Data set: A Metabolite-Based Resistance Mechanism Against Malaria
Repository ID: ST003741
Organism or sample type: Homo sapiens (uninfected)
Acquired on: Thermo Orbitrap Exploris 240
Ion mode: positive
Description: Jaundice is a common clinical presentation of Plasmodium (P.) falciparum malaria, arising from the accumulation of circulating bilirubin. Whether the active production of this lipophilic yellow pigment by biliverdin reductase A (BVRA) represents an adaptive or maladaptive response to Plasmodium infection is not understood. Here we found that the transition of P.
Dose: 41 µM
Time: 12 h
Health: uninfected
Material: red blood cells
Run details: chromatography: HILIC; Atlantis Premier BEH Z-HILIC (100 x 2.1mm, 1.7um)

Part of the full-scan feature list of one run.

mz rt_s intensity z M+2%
894.468 911 1.2e5 - -
837.998 912 3.0e5 - -
797.842 912 2.1e5 - -
844.830 912 1.8e5 - -
887.467 912 1.7e5 - -
802.261 912 1.3e5 - -
895.819 912 1.1e5 - -
805.635 913 3.1e5 - -
723.335 913 2.1e5 - -
892.410 913 1.5e5 - -
798.684 913 1.4e5 - -
845.886 913 1.4e5 - -
887.055 913 1.1e5 - -
888.468 914 2.4e5 - -
839.499 914 2.1e5 2 -
893.761 914 1.8e5 - -
840.110 914 1.7e5 - -
798.526 914 1.6e5 - -
799.788 914 1.5e5 - -
688.411 914 1.4e5 - -
845.996 914 1.3e5 - -
893.470 915 3.2e5 - -
896.467 915 2.3e5 - -
890.233 915 1.1e5 - -
889.176 915 1.1e5 - -
98.974 915 1.0e5 - -
723.288 916 2.2e5 - -
813.057 916 2.2e5 - -
838.275 916 2.2e5 - -
794.946 916 2.2e5 - -
759.701 916 2.0e5 - -
885.578 916 1.9e5 - -
843.000 916 1.8e5 - -
837.330 916 1.8e5 - -
793.208 916 1.7e5 - -
756.401 916 1.6e5 - -
893.585 916 1.6e5 - -
798.946 916 1.6e5 - -
813.268 916 1.5e5 - -
793.156 916 1.5e5 - -
845.109 916 1.2e5 - -
757.702 917 2.5e5 - -
794.631 917 2.4e5 - -
892.293 917 2.2e5 - -
843.111 917 2.1e5 - -
793.893 917 1.9e5 - -
805.476 917 1.6e5 - -
837.274 917 1.6e5 3 -
840.833 917 1.5e5 - -
794.315 917 1.2e5 - -
893.820 917 2.0e5 - -
795.420 917 1.8e5 - -
846.109 917 1.3e5 - -
805.422 917 1.2e5 - -
849.549 917 9.2e4 3 -
589.044 918 2.3e5 - -
422.036 918 2.3e5 - -
840.778 918 2.1e5 - -
892.234 918 2.1e5 - -
887.939 918 2.0e5 - -
758.151 918 1.7e5 - -
688.548 918 1.4e5 - -
888.822 918 1.2e5 - -
758.001 918 9.9e4 - -
405.009 919 5.6e5 - -
799.840 919 2.5e5 - -
723.431 919 2.2e5 - -
723.479 919 2.2e5 - -
837.887 919 1.6e5 2 -
799.528 920 3.9e5 - -
887.290 920 2.5e5 - -
858.282 920 2.4e5 - -
890.294 920 2.3e5 - -
756.500 920 1.9e5 - -
756.951 920 1.9e5 - -
857.670 920 1.6e5 - -
794.208 920 1.5e5 - -
813.005 920 1.5e5 - -
98.968 920 1.0e5 - -
844.274 921 4.0e5 - -
794.577 921 2.3e5 - -
756.551 921 2.2e5 - -
887.175 921 1.9e5 - -
779.427 921 1.6e5 - -
892.408 921 1.2e5 - -
898.997 921 1.1e5 - -
894.642 921 8.8e4 - -
796.421 922 3.6e5 - -
765.454 922 2.5e5 - -
892.820 922 1.9e5 - -
759.150 922 1.9e5 - -
794.473 922 1.8e5 - -
797.686 922 1.8e5 - -
837.442 922 1.6e5 - -
843.386 924 4.7e5 - -
890.057 924 2.6e5 - -
721.526 924 2.2e5 - -
755.150 924 2.0e5 - -
893.528 924 1.9e5 - -
798.631 924 1.7e5 - -
795.946 924 1.4e5 - -
887.529 924 1.2e5 - -
802.473 925 1.9e5 - -
758.401 925 1.9e5 - -
813.110 925 1.5e5 - -
896.939 925 1.5e5 - -
849.386 925 1.3e5 - -
88.586 925 9.0e4 - -
802.419 926 2.3e5 - -
795.474 926 2.0e5 - -
805.793 926 1.7e5 - -
896.878 926 1.7e5 - -
795.105 926 1.5e5 - -
837.553 926 1.4e5 - -
795.209 926 1.4e5 - -
805.421 926 1.4e5 - -
125.986 927 3.8e5 - -
844.774 927 2.4e5 1 -
844.886 927 1.9e5 - -
892.761 927 1.8e5 - -
838.443 927 1.8e5 - -
886.176 927 1.1e5 - -
759.200 928 3.5e5 2 -
894.409 928 2.8e5 - -
842.777 928 2.5e5 - -
756.600 928 2.4e5 - -
850.110 928 2.3e5 - -
795.526 928 2.3e5 - -
795.579 928 2.1e5 - -
755.100 928 2.0e5 - -
885.743 928 1.9e5 - -
846.607 928 1.9e5 - -
805.530 928 1.7e5 - -
759.948 928 1.7e5 - -
758.751 928 1.4e5 - -
795.368 928 1.3e5 - -
802.678 928 1.2e5 - -
801.208 928 9.9e4 - -
759.552 928 4.3e5 - -
840.722 928 3.8e5 - -
799.000 928 2.8e5 - -
796.527 928 2.5e5 - -
796.685 928 1.9e5 - -
839.888 928 1.6e5 - -
793.841 928 1.6e5 - -
887.704 928 1.5e5 - -
801.258 928 1.2e5 - -
759.251 929 3.8e5 - -
844.608 929 2.5e5 - -
839.833 929 2.1e5 - -
723.097 929 2.0e5 - -
840.889 929 1.9e5 - -
892.469 929 1.6e5 - -
755.250 929 1.6e5 - -
756.300 929 1.4e5 - -
845.110 929 1.2e5 - -
842.444 930 4.5e5 - -
800.102 930 3.0e5 - -
850.505 930 2.5e5 - -
797.632 930 2.4e5 - -
887.114 930 2.1e5 - -
772.555 930 1.7e5 - -
799.735 930 1.6e5 - -
758.051 930 1.4e5 - -
893.759 931 3.3e5 - -
894.114 931 2.6e5 - -
756.450 931 2.4e5 - -
839.388 931 2.3e5 - -
800.314 931 2.0e5 - -
893.703 931 1.6e5 - -
779.791 931 1.5e5 - -
795.316 931 1.5e5 - -
798.685 931 1.4e5 - -
759.302 932 4.8e5 - -
896.468 932 3.4e5 - -
894.524 932 1.6e5 - -
843.055 932 1.5e5 - -
889.177 932 1.4e5 - -
794.262 932 1.3e5 - -
889.527 933 2.8e5 - -
760.348 933 2.5e5 - -
800.419 933 2.4e5 - -
837.773 933 1.8e5 - -
849.443 933 1.7e5 - -
797.842 934 2.6e5 - -
887.939 934 1.7e5 - -
849.385 934 1.4e5 - -
886.762 934 1.4e5 - -
840.333 935 6.6e5 - -
758.650 935 3.2e5 - -
802.524 935 2.8e5 - -
795.368 935 2.7e5 - -
797.736 935 2.5e5 - -
836.107 935 1.8e5 - -
723.527 935 1.6e5 - -
795.631 935 1.6e5 - -
796.000 936 3.4e5 - -
799.839 936 3.3e5 - -
886.290 936 1.9e5 - -
892.292 936 1.4e5 - -
151.096 936 1.0e5 - -
797.948 937 4.1e5 1 -
723.240 937 2.9e5 - -
802.261 937 2.7e5 - -
885.524 937 2.6e5 - -
755.152 937 2.0e5 - -
760.198 937 1.8e5 - -
885.467 937 1.7e5 - -
799.052 938 4.0e5 - -
892.470 938 3.2e5 - -
800.155 938 2.8e5 - -
794.999 938 2.8e5 - -
850.559 938 2.8e5 - -
837.220 938 2.3e5 3 -
839.776 938 2.2e5 - -
887.586 938 2.1e5 - -
839.998 938 1.5e5 - -
893.878 939 3.7e5 - -
847.108 939 3.6e5 - -
844.163 939 3.2e5 - -
896.820 939 2.6e5 - -
837.164 939 2.4e5 - -
846.942 940 5.5e5 - -
800.208 940 3.5e5 - -
894.349 940 2.6e5 - -
813.110 940 2.6e5 - -
887.174 940 2.4e5 - -
843.000 940 2.3e5 3 -
723.432 940 2.2e5 - -
765.504 940 1.6e5 - -
298.187 940 5.3e5 - -
797.790 940 4.0e5 - -
185.983 940 3.4e5 - -
798.474 940 3.2e5 - -
845.053 940 2.1e5 - -
839.222 940 2.0e5 - -
894.585 940 1.9e5 - -
801.473 940 1.7e5 - -
844.939 940 1.7e5 - -
721.527 941 4.1e5 - -
887.290 941 4.0e5 - -
756.451 941 3.6e5 - -
794.104 941 3.5e5 - -
839.165 941 3.3e5 3 -
759.703 941 3.0e5 - -
797.685 941 2.7e5 - -
797.633 941 2.5e5 - -
799.892 941 2.5e5 - -
758.501 941 2.5e5 - -
793.894 941 2.1e5 - -
758.202 941 1.5e5 - -
837.776 941 1.3e5 - -
757.652 942 4.4e5 - -
846.831 942 4.4e5 - -
889.528 942 3.6e5 - -
798.421 942 2.9e5 - -
794.421 942 2.7e5 - -
844.053 942 2.4e5 - -
759.998 942 2.2e5 - -
845.884 942 1.9e5 - -
892.529 942 1.6e5 - -
858.505 942 1.5e5 - -
487.213 942 1.5e5 - -
835.719 942 1.5e5 - -
893.937 943 3.7e5 - -
802.366 943 3.6e5 - -
891.411 943 3.4e5 - -
846.720 943 3.2e5 - -
794.631 944 3.0e5 - -
843.056 944 2.7e5 - -
813.321 944 2.3e5 - -
798.106 945 4.5e5 - -
842.611 945 3.3e5 3 -
723.144 945 2.6e5 - -
839.279 945 2.4e5 - -
793.946 945 2.2e5 - -
795.790 945 1.8e5 - -
896.643 946 6.4e5 - -
850.448 946 5.7e5 - -
888.469 946 4.9e5 1 -
858.282 946 3.7e5 - -
796.684 946 2.5e5 - -
795.526 946 2.5e5 - -
756.350 946 2.3e5 - -
757.753 946 2.3e5 - -
760.299 946 1.8e5 - -
888.645 946 1.7e5 - -
893.412 947 6.7e5 1 42
896.468 947 5.6e5 - -
797.842 947 5.1e5 - -
796.738 947 5.0e5 - -
800.049 947 4.9e5 - -
721.479 947 4.6e5 - -
847.052 947 4.4e5 - -
892.058 947 4.2e5 - -
838.999 947 4.0e5 - -
758.051 947 3.4e5 - -
838.610 947 2.9e5 2 -
892.820 947 2.9e5 - -
838.331 947 2.9e5 1 -
890.295 947 2.3e5 - -
889.115 947 2.2e5 - -
805.476 947 2.1e5 - -
846.053 947 2.0e5 - -
188.128 947 2.0e5 - -
837.000 947 1.6e5 - -
88.550 947 1.6e5 - -
721.383 948 6.2e5 - -
887.235 948 4.0e5 - -
503.318 948 3.9e5 - -
841.890 948 3.5e5 3 -
93.495 948 3.3e5 - -
887.114 948 3.2e5 - -
897.055 948 1.8e5 - -
669.079 948 1.7e5 - -
885.577 949 6.8e5 - -
799.632 949 6.1e5 - -
842.111 949 6.0e5 - -
843.444 949 5.7e5 3 -
893.294 949 5.3e5 1 -
890.059 949 4.6e5 - -
896.407 949 4.5e5 - -
779.609 949 4.4e5 - -
805.636 949 4.2e5 - -
93.482 949 4.2e5 - -
839.443 949 4.0e5 - -
896.879 949 3.9e5 - -
721.526 949 3.5e5 - -
802.154 949 3.0e5 - -
98.981 949 2.9e5 - -
68.241 949 2.9e5 - -
779.792 949 2.8e5 - -
758.701 949 2.8e5 - -
844.774 949 2.6e5 - -
892.879 949 2.6e5 - -
800.524 949 2.5e5 - -
892.646 949 2.5e5 - -
793.367 949 2.2e5 - -
98.955 949 2.1e5 - -
836.052 949 1.9e5 - -
802.049 949 1.9e5 - -
845.384 949 1.9e5 - -
839.665 950 6.4e5 - -
843.890 950 6.2e5 - -
840.667 950 5.5e5 - -
857.469 950 5.5e5 - -
887.409 950 4.8e5 1 -
802.261 950 4.7e5 - -
888.882 950 4.4e5 - -
885.465 950 4.3e5 3 -
793.893 950 4.0e5 - -
805.583 950 3.7e5 - -
857.168 950 3.7e5 - -
888.939 950 3.4e5 - -
93.470 950 3.4e5 - -
794.263 950 3.3e5 - -
170.117 950 3.3e5 - -
893.588 950 3.2e5 - -
802.209 950 3.2e5 - -
893.647 950 3.1e5 - -
850.170 950 3.0e5 - -
98.975 950 2.8e5 - -
794.474 950 2.8e5 - -
797.739 950 2.8e5 - -
850.726 950 2.5e5 - -
885.742 950 2.5e5 - -
892.588 950 2.5e5 - -
98.961 950 2.4e5 - -
886.527 950 2.2e5 - -
98.994 950 1.9e5 - -
723.240 951 6.0e5 - -
756.951 951 4.9e5 - -
838.219 951 4.5e5 2 -
666.070 951 4.4e5 - -
307.083 951 4.3e5 - -
846.998 951 4.2e5 - -
837.386 951 4.2e5 2 -
888.351 951 3.9e5 - -
98.968 951 3.2e5 - -
88.562 951 3.0e5 - -
836.275 951 2.9e5 - -
688.548 951 2.8e5 - -
837.276 951 2.7e5 - -
793.315 951 2.7e5 - -
93.501 951 2.6e5 - -
845.830 951 2.4e5 3 -
651.115 951 1.6e5 - -
889.705 952 6.8e5 - -
891.825 952 6.6e5 - -
844.608 952 6.4e5 - -
844.720 952 5.7e5 - -
842.888 952 5.7e5 - -
896.526 952 5.4e5 - -
839.611 952 4.9e5 2 -
794.051 952 4.7e5 - -
886.939 952 4.5e5 - -
758.151 952 4.1e5 - -
805.741 952 4.1e5 - -
93.476 952 4.0e5 - -
858.562 952 3.9e5 - -
